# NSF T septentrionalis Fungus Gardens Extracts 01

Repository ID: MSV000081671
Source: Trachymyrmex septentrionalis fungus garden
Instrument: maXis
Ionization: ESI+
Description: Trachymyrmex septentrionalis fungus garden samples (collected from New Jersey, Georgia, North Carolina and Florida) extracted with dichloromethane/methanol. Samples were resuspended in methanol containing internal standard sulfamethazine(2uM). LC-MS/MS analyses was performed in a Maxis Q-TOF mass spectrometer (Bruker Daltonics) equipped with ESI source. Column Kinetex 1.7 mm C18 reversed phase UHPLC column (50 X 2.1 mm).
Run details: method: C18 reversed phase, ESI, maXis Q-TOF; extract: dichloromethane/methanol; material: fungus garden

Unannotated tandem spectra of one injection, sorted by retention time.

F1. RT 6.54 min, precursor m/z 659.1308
199.1526:16 271.1584:15 323.2003:17 338.0983:18 341.0600:100 341.2081:26 364.3188:16 404.6519:14 422.0436:20 478.9355:15

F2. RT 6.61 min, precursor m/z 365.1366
197.9529:73 206.1079:86 216.0623:70 218.0216:84 248.1603:70 325.1306:70 329.1415:100 347.1681:88 348.1560:69 348.7579:67

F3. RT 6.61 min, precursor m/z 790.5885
184.0736:82 256.9594:69 282.0084:80 349.2439:78 467.2191:100 473.5590:99 543.0610:75 564.6166:74 647.3949:69 737.3674:74

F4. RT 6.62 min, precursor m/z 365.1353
233.0712:37 249.1010:37 260.1568:32 260.9136:32 284.2954:100 311.1325:51 329.1396:96 330.1530:71 338.9922:50 347.1555:52

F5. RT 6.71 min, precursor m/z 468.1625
195.1281:15 288.1541:14 300.0521:100 301.0535:22 306.0734:15 311.1050:13 339.0524:23 339.2228:16 356.0544:15 379.0436:14

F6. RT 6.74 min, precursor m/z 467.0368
187.0484:9 198.9596:15 227.1710:8 282.0450:11 300.0504:100 301.0456:16 302.0474:12 311.0928:8 386.1501:8 410.1059:8

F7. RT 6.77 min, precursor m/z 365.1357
166.9802:7 209.1366:7 226.9154:12 234.1026:9 243.0989:13 278.0983:10 280.2237:9 284.2911:13 331.2248:7 365.1355:100

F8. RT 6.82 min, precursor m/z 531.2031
267.0876:10 285.0984:24 303.1097:6 413.1518:22 451.3399:12 452.3275:5 477.2128:4 495.2264:86 496.2323:21 531.2033:100

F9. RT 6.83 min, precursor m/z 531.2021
267.0915:11 285.1031:9 286.1085:6 303.1128:9 324.2340:8 413.1476:23 451.3308:15 495.2250:62 496.2289:19 531.2037:100

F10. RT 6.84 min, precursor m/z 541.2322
196.1164:10 229.0440:13 303.1147:12 413.1530:28 479.2602:29 480.2625:19 495.2339:53 496.2195:11 514.2674:10 541.2297:100

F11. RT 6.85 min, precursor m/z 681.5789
297.1509:24 331.0596:27 349.2893:31 365.1330:100 368.2835:30 385.3035:55 403.3144:48 404.3192:44 411.3587:29 681.5691:80

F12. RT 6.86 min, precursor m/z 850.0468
322.3077:5 405.2114:5 435.0430:7 479.2846:6 497.2780:5 621.1401:5 675.9744:8 709.4168:5 808.0001:100 809.0016:14

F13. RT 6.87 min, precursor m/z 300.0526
186.2217:9 187.2155:7 204.8893:8 234.0651:6 236.0861:5 239.1122:4 247.1220:5 253.1954:7 256.8695:5 298.3459:100

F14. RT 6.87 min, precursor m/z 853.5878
330.7144:3 497.1211:3 565.3008:4 584.9386:4 695.8251:3 758.2567:3 808.0019:38 809.0122:11 809.1414:3 853.5826:100

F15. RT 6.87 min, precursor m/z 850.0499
268.0797:7 409.2072:9 458.2115:6 508.8932:6 547.7287:9 568.1826:6 578.2565:6 585.1931:7 808.0043:100 809.0068:17

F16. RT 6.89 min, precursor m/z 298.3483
165.9808:11 186.1324:7 186.2233:10 193.1558:9 196.0192:6 239.1449:6 267.0047:24 268.0326:7 269.0184:18 298.3439:100

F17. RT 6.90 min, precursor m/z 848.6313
223.1497:5 232.0713:5 292.2222:5 403.0373:4 576.5107:4 626.6470:5 698.0041:5 743.3864:5 808.0006:100 809.0129:14

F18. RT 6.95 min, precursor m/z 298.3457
184.0840:7 186.2259:22 198.1358:10 201.0135:12 226.1347:9 230.8712:9 241.0730:9 253.2026:15 267.0037:7 298.3439:100

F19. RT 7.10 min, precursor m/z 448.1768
196.2439:16 258.0659:20 265.1606:13 275.1316:14 323.2179:15 369.2912:15 373.9356:17 404.1870:100 405.1860:15 421.2747:14

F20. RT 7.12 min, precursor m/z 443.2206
210.0569:24 228.0686:19 241.1936:10 258.0399:100 259.0495:21 298.0982:10 317.1820:12 380.1843:11 382.2043:30 383.1108:10

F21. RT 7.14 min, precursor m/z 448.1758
232.0362:12 250.9291:11 283.1444:13 300.1233:11 331.1602:14 395.3214:9 404.1837:100 404.3326:11 405.1935:27 448.1727:47

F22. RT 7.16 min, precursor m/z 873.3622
404.1876:11 448.1759:100 449.1800:21 450.1754:7

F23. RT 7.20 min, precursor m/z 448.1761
185.1313:7 232.0412:7 255.2111:4 327.2406:5 404.1873:100 405.1888:25 406.1890:5 448.1766:81

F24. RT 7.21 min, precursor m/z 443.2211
184.0412:56 210.0602:33 228.0692:100 270.0774:32 272.0554:28 311.1148:31 382.2015:95 383.2049:32 384.2002:23 393.1997:43

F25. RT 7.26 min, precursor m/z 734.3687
404.1863:26 405.1885:5 448.1768:100 449.1795:20 450.1779:6

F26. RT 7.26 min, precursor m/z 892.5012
448.1761:16 449.1818:7 467.3119:100 468.3158:23 469.3228:3

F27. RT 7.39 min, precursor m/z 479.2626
189.0534:93 205.0261:22 206.0336:40 263.1215:31 317.1578:43 318.1606:56 350.1514:100 367.1444:45 432.2330:25 479.2610:68

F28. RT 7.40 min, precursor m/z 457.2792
179.0530:21 180.0506:6 203.1410:6 229.1581:6 239.1477:5 277.1601:96 278.1659:12 295.1712:100 296.1755:12 297.1747:10

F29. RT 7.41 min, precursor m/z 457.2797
165.0355:4 179.0523:21 180.0540:4 183.0452:4 277.1618:76 278.1648:15 279.1693:4 295.1721:100 296.1741:17 297.1730:3

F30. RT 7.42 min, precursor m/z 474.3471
187.1101:9 189.0539:11 211.1353:9 277.1607:61 278.1698:9 295.1693:100 296.1801:14 325.2080:9 397.2239:9 441.1178:10

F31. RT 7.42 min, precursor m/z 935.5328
189.0527:3 283.2647:8 317.1551:4 350.1534:4 367.1378:7 479.2600:100 479.3287:4 480.2672:21 481.2624:15

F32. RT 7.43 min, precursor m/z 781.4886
184.0733:24 189.0480:4 283.2639:20 318.1590:4 350.1529:11 367.1382:7 479.2622:100 479.3105:8 480.2663:19 481.2629:11

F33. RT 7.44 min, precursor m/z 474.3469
185.1352:18 221.0334:11 235.0908:14 277.1620:39 278.1706:14 295.1707:100 297.1752:28 305.2137:16 453.3038:12 472.2973:15

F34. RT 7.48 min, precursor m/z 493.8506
223.1180:38 293.1614:36 297.1913:37 308.0476:39 313.1889:42 339.1697:34 387.2224:34 389.2497:100 447.2969:63 461.3777:35

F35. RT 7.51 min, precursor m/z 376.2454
195.1169:6 259.1145:6 264.1189:25 265.1337:6 316.2252:21 317.2229:11 317.2621:7 359.1935:9 359.2474:7 376.2421:100

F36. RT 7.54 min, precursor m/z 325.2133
186.2205:68 199.1712:24 237.0434:29 243.0991:24 277.1417:34 280.2065:27 299.1264:19 300.1445:22 318.1552:34 325.2163:100

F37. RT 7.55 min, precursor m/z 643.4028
236.1396:10 283.2594:27 333.1955:15 341.1784:60 341.2485:9 347.1974:10 359.1883:100 360.1895:23 377.1916:21 611.3491:10

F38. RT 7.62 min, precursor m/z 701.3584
309.2756:15 341.1780:31 359.1868:43 377.1969:25 378.2188:15 398.2253:15 399.1338:17 562.4847:19 665.3840:100 666.3847:31

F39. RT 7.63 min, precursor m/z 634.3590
214.1564:22 260.1623:27 309.2806:20 320.1825:33 327.2224:40 439.9155:22 522.2400:31 574.3339:85 575.3315:38 634.3538:100

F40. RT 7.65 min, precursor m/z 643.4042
309.2833:4 341.1792:35 342.1801:9 343.2113:5 359.1901:100 360.1891:19 377.1983:49 378.1992:11 643.4050:7

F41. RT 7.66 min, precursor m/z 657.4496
325.2130:100 326.2177:21 327.2209:5 355.2247:10 357.1501:15 358.1485:4 359.1923:6 374.1574:5 375.1593:29 376.1635:6

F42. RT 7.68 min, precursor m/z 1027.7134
242.1625:3 297.2664:3 390.2057:2 542.3711:3 577.5281:3 631.0917:2 637.0759:2 900.4699:2 1025.4883:3 1027.7034:100

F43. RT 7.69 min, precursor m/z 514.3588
224.0544:66 255.1544:28 331.2110:59 389.2533:97 390.2504:26 431.2997:22 447.2905:100 448.2978:34 505.3390:56 511.1984:21

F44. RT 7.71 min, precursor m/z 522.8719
313.1978:31 314.1966:34 329.1954:22 331.2106:48 336.1157:21 371.2429:43 389.2537:100 447.2932:51 448.2956:32 505.3328:36

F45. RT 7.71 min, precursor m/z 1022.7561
215.1673:75 231.1571:34 291.2162:100 309.2319:42 317.1013:39 349.2651:32 367.2692:33 474.2104:34 507.2810:51 721.1953:36

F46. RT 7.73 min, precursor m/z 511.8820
233.1729:21 313.1973:45 377.2083:23 388.2675:23 389.2549:49 390.2552:25 406.9851:17 445.2742:17 447.2916:100 505.3380:62

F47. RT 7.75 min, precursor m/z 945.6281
341.1792:27 359.1900:91 377.1984:54 378.2021:15 643.4030:97 644.4063:54 661.4139:100 662.4147:37 663.4214:14 679.4193:16

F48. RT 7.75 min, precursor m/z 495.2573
188.1551:13 201.1024:18 302.0435:16 305.1062:13 307.1013:26 366.1474:100 367.1518:23 368.1451:16 383.1317:46 495.2642:21

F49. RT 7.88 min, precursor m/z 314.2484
175.1010:9 186.1221:11 189.1198:25 194.1533:10 202.1242:14 214.1152:9 217.1350:10 255.1666:10 272.1946:20 314.2467:100

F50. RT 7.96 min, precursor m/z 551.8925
233.1688:30 331.2107:38 340.3169:31 371.2356:58 389.2482:100 447.2869:84 448.2934:40 487.3238:44 503.3272:36 505.3365:67

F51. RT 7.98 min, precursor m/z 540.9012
193.1407:17 251.1817:20 273.1641:18 313.2021:24 371.2459:17 389.2503:48 390.2523:24 447.2951:100 448.3025:30 505.3308:96

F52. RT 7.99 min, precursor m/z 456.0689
179.9937:22 180.9977:12 191.9930:15 207.0043:98 208.0096:12 255.0950:34 256.1014:12 272.0543:45 289.0828:100 290.0904:23

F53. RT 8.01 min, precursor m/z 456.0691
179.9933:25 180.9999:12 191.9928:15 207.0040:100 208.0086:17 255.0943:39 256.0990:10 272.0573:25 289.0823:92 290.0875:22

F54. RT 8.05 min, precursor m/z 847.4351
293.2127:1 361.1111:1 403.9634:1 482.2820:1 555.3183:1 589.5101:1 760.4866:1 808.0051:12 809.0117:1 847.4355:100

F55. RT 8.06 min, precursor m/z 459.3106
199.1449:23 201.1664:18 213.0362:16 220.2101:14 223.0810:16 243.1370:16 283.2687:17 353.2148:16 425.3354:14 459.3131:100

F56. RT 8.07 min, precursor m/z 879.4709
181.1871:2 230.0653:1 255.1605:2 286.9886:1 311.1687:1 380.2096:1 461.3530:1 502.3272:4 804.5501:2 879.4702:100

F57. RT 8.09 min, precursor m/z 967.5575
183.0664:8 190.8445:9 403.2345:10 475.2405:9 488.1754:9 804.5280:12 805.5598:9 965.4587:9 965.6249:10 967.5614:100

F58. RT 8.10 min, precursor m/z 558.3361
202.0863:9 225.1260:8 239.1423:100 240.1451:36 343.2022:64 344.2093:25 394.2329:8 416.2925:7 486.2339:8 521.3195:8

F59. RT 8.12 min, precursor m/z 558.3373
179.1840:17 221.2186:36 239.1444:86 245.2228:40 263.2381:100 307.2602:49 343.2053:56 344.2115:19 455.3899:20 525.4733:29

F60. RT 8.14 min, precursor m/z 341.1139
175.1366:4 225.0481:5 226.0530:17 241.1947:24 259.0358:100 260.0418:8 261.0325:9 265.0772:4 308.1298:5 337.2069:4

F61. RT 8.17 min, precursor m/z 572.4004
266.1385:46 331.2150:23 368.3485:46 369.3530:39 389.2585:84 447.2937:89 448.2940:34 505.3360:100 563.3749:57 569.4597:22

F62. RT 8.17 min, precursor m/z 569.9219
233.1751:29 266.1357:25 291.1571:22 368.3521:100 369.3535:26 389.2476:38 447.2931:43 448.2899:28 505.3307:22 563.3770:24

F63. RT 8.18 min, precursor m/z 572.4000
266.1392:27 331.2099:38 368.3528:24 369.3556:33 389.2516:86 447.2876:100 448.2975:34 505.3339:67 563.3766:80 569.4539:26

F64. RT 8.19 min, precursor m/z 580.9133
313.2029:65 389.2521:100 390.2575:26 447.2927:54 448.2924:28 487.3282:19 505.3338:56 561.3627:21 563.3745:46 564.3658:20

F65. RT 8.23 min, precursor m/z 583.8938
273.1661:3 313.2003:7 389.2526:10 445.2802:4 447.2971:6 448.2890:7 504.3318:4 505.3257:3 563.3873:3 583.8951:100

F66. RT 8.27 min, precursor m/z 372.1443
191.1408:6 260.0174:38 261.0238:7 262.0242:4 316.0816:100 317.0868:15 318.0738:5 372.1451:45

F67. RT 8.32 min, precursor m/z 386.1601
187.1460:9 199.0447:5 243.1703:5 244.1414:9 260.0210:48 260.2099:6 261.0319:11 262.0213:11 302.2448:5 386.1580:100

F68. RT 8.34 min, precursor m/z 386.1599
187.1485:45 211.1494:11 260.0197:99 260.2057:12 261.0207:15 262.0204:15 302.2476:23 343.2844:13 384.3230:49 386.1590:100

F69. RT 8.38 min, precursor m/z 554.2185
177.0891:13 191.1431:100 192.1461:20 258.1608:9 284.0855:10 364.0784:14 366.0837:9 387.2336:25 441.2184:9 450.1605:19

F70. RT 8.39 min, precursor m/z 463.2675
191.1477:28 201.0164:20 259.1593:20 265.0778:21 299.0544:37 301.1646:100 334.1559:59 352.1418:38 461.3251:47 463.2697:93

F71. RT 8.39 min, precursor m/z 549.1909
167.9945:19 184.0432:37 185.0425:16 210.0613:18 228.0675:69 252.1788:14 377.0400:58 395.0548:100 396.0613:27 397.0479:20

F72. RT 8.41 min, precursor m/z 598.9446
233.1725:19 313.1951:50 331.2126:29 371.2404:28 389.2506:100 447.2927:48 448.3006:55 503.3181:24 505.3316:73 563.3756:57

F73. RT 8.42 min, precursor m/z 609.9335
233.1824:29 313.2002:41 331.2080:40 389.2499:100 447.2913:56 505.3380:65 506.3369:29 563.3788:35 607.3434:45 608.3456:29

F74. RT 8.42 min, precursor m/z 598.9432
233.1770:24 255.1575:22 313.1998:40 331.2077:29 389.2528:100 447.2929:93 448.2963:27 503.3294:31 505.3391:94 563.3708:58

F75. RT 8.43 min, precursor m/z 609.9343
186.1200:31 331.2088:29 387.2311:23 389.2504:91 390.2581:42 447.2964:100 448.3031:22 505.3352:75 563.3731:53 608.3605:33

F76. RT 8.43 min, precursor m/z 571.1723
244.0095:8 313.2085:9 331.2099:9 377.0443:17 399.0242:33 400.0297:10 404.1897:24 406.1857:6 569.5339:36 571.1725:100

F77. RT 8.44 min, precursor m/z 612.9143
215.1603:4 331.2040:6 389.2528:10 447.2912:13 505.3313:17 506.3364:4 563.3809:8 564.3840:6 595.4529:4 612.9142:100

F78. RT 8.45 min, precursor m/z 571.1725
295.1963:4 369.1533:5 377.0406:8 399.0271:19 400.0282:4 404.1856:41 405.1935:5 406.1804:4 569.5282:31 571.1719:100

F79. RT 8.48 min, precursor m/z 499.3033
206.1157:3 247.2043:5 273.1224:3 335.2158:25 336.2182:4 387.2305:3 390.1971:3 413.3242:3 480.4350:3 499.3016:100

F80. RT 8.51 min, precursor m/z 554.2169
223.0638:11 225.0435:12 239.1428:100 240.1449:22 285.0117:15 299.0612:18 355.0691:15 356.1112:10 498.1543:8 554.2196:16

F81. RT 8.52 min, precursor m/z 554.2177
223.0635:43 225.0417:18 239.1433:100 240.1474:16 266.9995:18 281.0559:17 285.0101:26 299.0620:16 355.0673:39 356.0691:15

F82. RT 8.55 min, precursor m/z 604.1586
228.0861:17 256.1684:38 271.1926:29 299.0324:48 309.2715:15 355.0966:20 357.2325:20 437.1710:100 438.1740:27 439.1773:14

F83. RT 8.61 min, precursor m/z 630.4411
233.1749:20 309.2346:19 332.2113:35 389.2560:61 422.2494:20 447.2951:100 448.2918:39 505.3347:49 563.3820:32 621.4143:38

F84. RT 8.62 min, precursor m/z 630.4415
313.1973:25 371.2399:37 387.2462:26 389.2482:92 447.2949:100 505.3321:56 563.3772:37 564.3732:37 621.4118:40 621.4303:47

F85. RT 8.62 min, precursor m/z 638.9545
371.2403:24 389.2506:100 447.2838:41 448.2903:35 503.3031:20 505.3365:66 506.3323:22 563.3713:42 564.3798:23 621.4148:49

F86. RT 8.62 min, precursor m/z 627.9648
234.1884:22 308.1469:62 351.2996:47 367.2646:24 389.2537:100 447.2911:48 505.3318:83 563.3756:28 625.5475:23 625.5838:24

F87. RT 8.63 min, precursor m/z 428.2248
200.0495:7 240.0794:6 284.1097:7 298.1305:10 299.1295:7 410.2128:100 411.2149:26 412.2199:6 412.3142:7 428.2230:63

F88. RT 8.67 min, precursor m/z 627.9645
233.1704:35 331.2117:71 351.3064:32 371.2415:42 389.2496:96 447.2878:82 505.3392:100 563.3771:55 603.3936:30 621.4188:45

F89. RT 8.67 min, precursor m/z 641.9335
233.1719:4 331.2082:5 389.2519:5 447.2936:13 503.3129:3 505.3346:9 506.3467:5 563.3765:7 621.4135:3 641.9341:100

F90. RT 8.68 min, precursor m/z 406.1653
167.9935:17 169.9934:8 183.1165:11 184.1138:8 197.1304:13 232.1773:7 239.1766:100 240.1808:8 384.3313:8 386.3310:7

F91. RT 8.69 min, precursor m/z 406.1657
167.9960:22 170.1295:10 183.1160:42 239.1795:100 240.1794:24 241.1831:7 258.1389:7 279.1608:7 285.7884:6 372.1782:8

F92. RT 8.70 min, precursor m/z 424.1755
167.9952:28 169.0047:4 183.1166:9 197.1312:7 239.1786:100 240.1819:16 281.0208:4 422.3019:7

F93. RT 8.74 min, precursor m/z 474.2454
173.1365:10 191.1416:85 192.1431:10 211.1099:7 225.1239:7 268.0811:19 324.1464:8 418.1843:100 419.1884:34 474.2438:92

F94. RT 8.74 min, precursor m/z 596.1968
191.1040:15 191.1448:40 269.1503:14 291.1563:12 323.1964:17 383.2223:15 446.0883:42 448.0862:14 540.1299:25 596.1937:100

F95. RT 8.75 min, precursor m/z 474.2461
175.1169:13 191.1417:97 225.1394:15 268.0809:17 363.1856:18 418.1844:100 419.1824:34 420.1984:24 472.4610:14 474.2445:88

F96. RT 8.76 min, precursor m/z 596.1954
191.1455:15 205.1972:10 279.1737:9 446.0949:16 447.0842:11 540.1256:15 541.1389:11 543.1301:9 594.2473:100 596.1940:45

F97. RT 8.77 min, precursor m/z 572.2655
200.1165:9 227.1413:8 229.1617:14 261.2331:8 279.1393:11 311.2936:13 338.0752:10 391.2590:34 405.2757:13 572.2628:100

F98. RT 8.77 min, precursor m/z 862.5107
262.0511:24 439.1942:23 603.5296:25 621.4874:53 745.4705:100 746.4757:45 747.4753:27 804.5579:88 805.5540:99 806.5582:21

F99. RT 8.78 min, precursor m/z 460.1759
209.1292:26 222.1032:18 223.1143:6 237.1272:100 238.1294:16 293.1898:24 300.0582:6 356.1139:66 357.1205:7 404.1083:7

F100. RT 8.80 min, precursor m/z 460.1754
209.1295:22 210.1331:5 222.1048:11 237.1268:100 238.1327:21 293.1915:28 294.1993:6 356.1126:43 357.1163:6 404.1126:6
